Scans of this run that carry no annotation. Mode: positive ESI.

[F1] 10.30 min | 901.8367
184.0741 : 6
576.5026 : 6
577.5078 : 5
578.5129 : 4
599.5003 : 8
600.5049 : 30
601.5123 : 80
602.5176 : 100
603.5259 : 69
604.5311 : 74
605.5400 : 15
606.5429 : 12
627.5259 : 5
628.5307 : 6
866.7553 : 10
883.7592 : 4
884.7678 : 75
898.9075 : 6

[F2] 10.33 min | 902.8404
184.0728 : 3
601.5168 : 33
602.5199 : 90
603.5239 : 100
604.5348 : 48
605.5384 : 51
867.7662 : 4
885.7765 : 33
899.9210 : 3

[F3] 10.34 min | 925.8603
575.5006 : 19
576.5049 : 30
577.5149 : 13
578.5198 : 20
600.5048 : 11
601.5165 : 32
602.5199 : 53
603.5317 : 26
604.5349 : 44
625.5160 : 44
626.5197 : 75
627.5330 : 29
628.5349 : 54
651.5314 : 15
652.5350 : 34
654.5516 : 12
890.7626 : 14
908.7731 : 100

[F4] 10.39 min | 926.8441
339.2880 : 11
340.2915 : 10
578.5196 : 14
579.5265 : 11
599.5031 : 10
601.5154 : 37
602.5208 : 13
603.5309 : 51
604.5364 : 92
605.5394 : 88
625.5159 : 18
626.5210 : 52
627.5281 : 100
629.5462 : 46
652.5377 : 11
653.5395 : 16
891.7698 : 10
909.7809 : 95

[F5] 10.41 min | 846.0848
184.0741 : 100
185.0688 : 8
547.4627 : 18
548.4572 : 10
548.4985 : 6
549.4890 : 20
573.4820 : 18
574.5012 : 12
575.4847 : 11
575.5035 : 9
575.5338 : 5
600.5065 : 5
603.5140 : 7
660.6111 : 16
661.6135 : 24
661.6283 : 18
662.7036 : 5
828.7030 : 6

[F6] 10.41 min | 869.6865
184.0707 : 3
264.2759 : 2
684.5796 : 1
869.6933 : 100

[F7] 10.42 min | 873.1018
184.0734 : 98
551.4993 : 7
573.4828 : 68
575.4998 : 100
577.5204 : 12
599.5031 : 39
601.5178 : 60
603.5309 : 6
687.6268 : 6
855.7465 : 27

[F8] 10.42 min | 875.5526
263.2364 : 9
265.2518 : 6
313.2727 : 5
339.2888 : 5
573.4847 : 4
574.4883 : 6
575.4988 : 100
576.5023 : 85
577.5135 : 80
578.5172 : 71
601.5145 : 91
602.5182 : 81
603.5312 : 39
604.5329 : 47
840.7467 : 8
857.7554 : 5
858.7573 : 45
872.9907 : 7

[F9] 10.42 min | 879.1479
265.2460 : 2
575.5040 : 9
576.5035 : 30
577.5085 : 69
578.5134 : 100
579.5190 : 86
580.5250 : 56
581.5256 : 34
601.5177 : 5
602.5192 : 19
603.5228 : 47
604.5255 : 84
605.5312 : 59
606.5394 : 17
607.5410 : 10
843.7440 : 3
861.7724 : 19
875.7838 : 2

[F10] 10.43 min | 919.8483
88.1128 : 7
612.8798 : 2
613.8886 : 43
614.8914 : 100
615.8920 : 35
919.8386 : 63

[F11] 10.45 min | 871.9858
125.0038 : 5
184.0724 : 100
185.0760 : 7
573.4835 : 17
573.5130 : 5
574.4659 : 4
574.4913 : 15
575.4979 : 14
576.4969 : 4
599.4946 : 6
600.5061 : 10
601.5187 : 16
603.5402 : 4
686.6251 : 6
687.6050 : 4
687.6320 : 4
854.7095 : 5
854.7520 : 6

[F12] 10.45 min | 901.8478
263.2371 : 9
264.2413 : 4
265.2524 : 7
266.2564 : 3
339.2895 : 9
340.2932 : 5
576.5048 : 5
599.5018 : 8
600.5053 : 15
601.5147 : 84
602.5182 : 100
603.5306 : 60
604.5332 : 71
606.5421 : 3
628.5358 : 7
866.7646 : 14
884.7720 : 69
898.9255 : 8

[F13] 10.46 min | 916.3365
59.0633 : 1
601.5139 : 1
602.5180 : 1
610.8707 : 4
611.8779 : 44
612.8842 : 40
613.8892 : 16
614.8911 : 1
616.5345 : 1
916.3370 : 100

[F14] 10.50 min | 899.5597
184.0737 : 4
551.4967 : 4
552.5040 : 7
576.5005 : 3
577.5172 : 9
578.5211 : 11
599.4993 : 39
600.5040 : 71
601.5176 : 50
602.5201 : 100
603.5298 : 11
604.5300 : 7
625.5128 : 6
626.5267 : 6
864.7488 : 5
881.7665 : 3
882.7579 : 53
883.7626 : 4

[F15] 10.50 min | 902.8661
265.2513 : 6
339.2888 : 5
577.5139 : 7
578.5201 : 6
579.5233 : 6
600.5051 : 14
601.5130 : 36
602.5181 : 53
603.5276 : 100
604.5361 : 50
605.5362 : 43
606.5521 : 4
607.5527 : 4
628.5356 : 6
629.5421 : 11
867.7676 : 7
885.7777 : 46
899.9229 : 6

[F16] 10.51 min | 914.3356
263.2377 : 2
587.5020 : 3
589.5165 : 7
591.5289 : 3
592.5384 : 3
599.5043 : 4
601.5161 : 82
603.5273 : 13
609.8629 : 3
610.8724 : 5
615.5325 : 100
617.5470 : 79
627.5311 : 3
629.5502 : 8
879.7769 : 3
897.7847 : 26
905.7513 : 2
911.8849 : 2

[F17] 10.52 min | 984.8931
88.1131 : 6
102.1291 : 16
601.5236 : 1
603.5352 : 1
984.8869 : 100

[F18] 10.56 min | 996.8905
88.1136 : 16
856.7718 : 2
996.8829 : 100

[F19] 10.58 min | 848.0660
313.2833 : 15
547.4692 : 21
548.4664 : 46
549.4905 : 52
549.5208 : 16
550.4915 : 54
551.5139 : 23
573.4909 : 27
574.4849 : 43
575.4857 : 53
575.5095 : 100
576.4971 : 73
576.5275 : 17
577.5129 : 52
602.5252 : 36
662.6133 : 45
663.6091 : 18
760.5745 : 33

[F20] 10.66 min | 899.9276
184.0728 : 9
263.2376 : 3
576.5020 : 3
577.5256 : 5
578.5242 : 8
599.5029 : 33
600.5027 : 72
601.5198 : 53
602.5213 : 100
603.5337 : 9
604.5379 : 7
626.5193 : 3
864.7433 : 4
882.7614 : 49

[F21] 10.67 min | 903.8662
263.2378 : 4
265.2531 : 7
339.2903 : 6
575.5053 : 5
576.5080 : 9
578.5230 : 8
601.5179 : 45
602.5215 : 56
603.5328 : 95
604.5363 : 100
605.5510 : 41
606.1544 : 5
606.5508 : 49
629.5515 : 7
630.5547 : 16
868.7843 : 6
886.7934 : 47
900.9391 : 8

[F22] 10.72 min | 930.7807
600.5052 : 6
601.5159 : 17
602.5218 : 30
603.5308 : 64
604.5374 : 26
605.5428 : 34
606.5527 : 15
607.5557 : 15
627.5333 : 6
628.5377 : 20
629.5457 : 42
630.5531 : 59
631.5602 : 100
632.5697 : 33
633.5726 : 38
657.5729 : 6
895.8016 : 9
913.8122 : 54

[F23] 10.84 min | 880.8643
552.5067 : 2
577.5183 : 30
578.5204 : 84
579.5254 : 100
580.5359 : 68
581.5394 : 72
605.5482 : 25
606.5524 : 81
607.5557 : 90
863.7877 : 5
878.0133 : 3

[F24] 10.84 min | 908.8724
577.5144 : 2
578.5193 : 3
579.5248 : 5
580.5264 : 5
581.5316 : 3
603.5297 : 4
604.5353 : 19
605.5411 : 49
606.5460 : 83
607.5520 : 100
608.5581 : 94
609.5618 : 61
610.5682 : 3
633.5771 : 4
634.5735 : 7
635.5768 : 5
891.8163 : 8

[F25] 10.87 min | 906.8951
265.2527 : 4
266.2560 : 3
576.5052 : 5
577.5134 : 9
578.5216 : 11
579.5247 : 11
603.5327 : 41
604.5358 : 85
605.5403 : 100
606.5504 : 99
607.5538 : 100
608.5684 : 19
609.5691 : 20
631.5642 : 4
632.5679 : 13
633.5713 : 18
889.8102 : 16
903.9449 : 6

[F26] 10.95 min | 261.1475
98.9751 : 100
99.9784 : 47
99.9822 : 39
140.0006 : 37
201.0291 : 33
226.1207 : 71

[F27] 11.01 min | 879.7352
577.5161 : 50
578.5208 : 93
579.5309 : 55
580.5339 : 83
597.4779 : 4
604.5374 : 6
605.5458 : 56
606.5513 : 100

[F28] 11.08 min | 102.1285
57.0736 : 2
58.0683 : 10
60.0478 : 56
60.0842 : 30
61.0678 : 1
72.0829 : 2
74.0987 : 6
84.0825 : 1
102.1286 : 100

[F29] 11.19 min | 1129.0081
547.4617 : 1
549.4952 : 1
551.4994 : 1
573.4819 : 9
575.4983 : 16
577.5120 : 9
599.5003 : 5
601.5175 : 5
603.5299 : 4
605.5497 : 1
827.7015 : 1
829.7280 : 10
831.7414 : 3
837.7307 : 2
855.7386 : 35
857.7549 : 2
1111.9758 : 4
1129.0048 : 100

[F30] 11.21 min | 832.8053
257.2471 : 1
533.5280 : 7
535.5421 : 59
559.5436 : 39
561.4904 : 1
561.5585 : 8
647.6012 : 1
691.6630 : 2
717.6633 : 2
815.7808 : 1
832.8087 : 100

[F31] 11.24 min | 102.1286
57.0720 : 3
58.0682 : 11
60.0475 : 97
60.0840 : 26
74.0988 : 7
102.1274 : 100

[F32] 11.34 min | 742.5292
155.0093 : 3
269.2246 : 3
287.2417 : 5
341.3053 : 11
421.2652 : 5
421.2899 : 2
627.5325 : 100
707.5299 : 2
725.5112 : 11
725.5323 : 10

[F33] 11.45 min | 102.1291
57.0731 : 3
58.0680 : 11
60.0476 : 82
60.0841 : 28
72.0825 : 2
74.0989 : 8
102.1281 : 100

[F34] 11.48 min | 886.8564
184.0736 : 9
265.2527 : 1
561.5564 : 2
587.4961 : 6
587.5735 : 34
589.5191 : 7
589.5920 : 49
599.4811 : 1
601.5195 : 7
604.5228 : 1
613.5749 : 1
613.6119 : 1
615.5186 : 1
828.6771 : 2
869.7714 : 2
869.8295 : 9
871.8132 : 1
886.8489 : 100

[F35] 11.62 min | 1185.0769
575.4977 : 1
577.5127 : 1
601.5169 : 9
603.5345 : 13
605.5479 : 6
629.5484 : 2
631.5653 : 2
857.7587 : 1
883.7703 : 7
885.7844 : 20
887.8134 : 1
906.7314 : 1
906.7629 : 1
911.7997 : 5
1168.0439 : 3
1168.0985 : 1
1185.0702 : 100

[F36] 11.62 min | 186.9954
81.0686 : 4
82.0773 : 4
83.0874 : 7
84.0861 : 7
88.0240 : 17
103.9571 : 6
104.9934 : 100
113.9398 : 7
113.9759 : 7
123.0854 : 8
127.9548 : 44
145.0924 : 4
145.0975 : 9
145.9625 : 4
151.0795 : 9
169.0871 : 8
169.9656 : 37
186.9923 : 45

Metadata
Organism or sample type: Mus musculus
Strain: C57BL/6
Treatment: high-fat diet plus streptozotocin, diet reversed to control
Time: 24 weeks of age
Material: sciatic nerve
Project: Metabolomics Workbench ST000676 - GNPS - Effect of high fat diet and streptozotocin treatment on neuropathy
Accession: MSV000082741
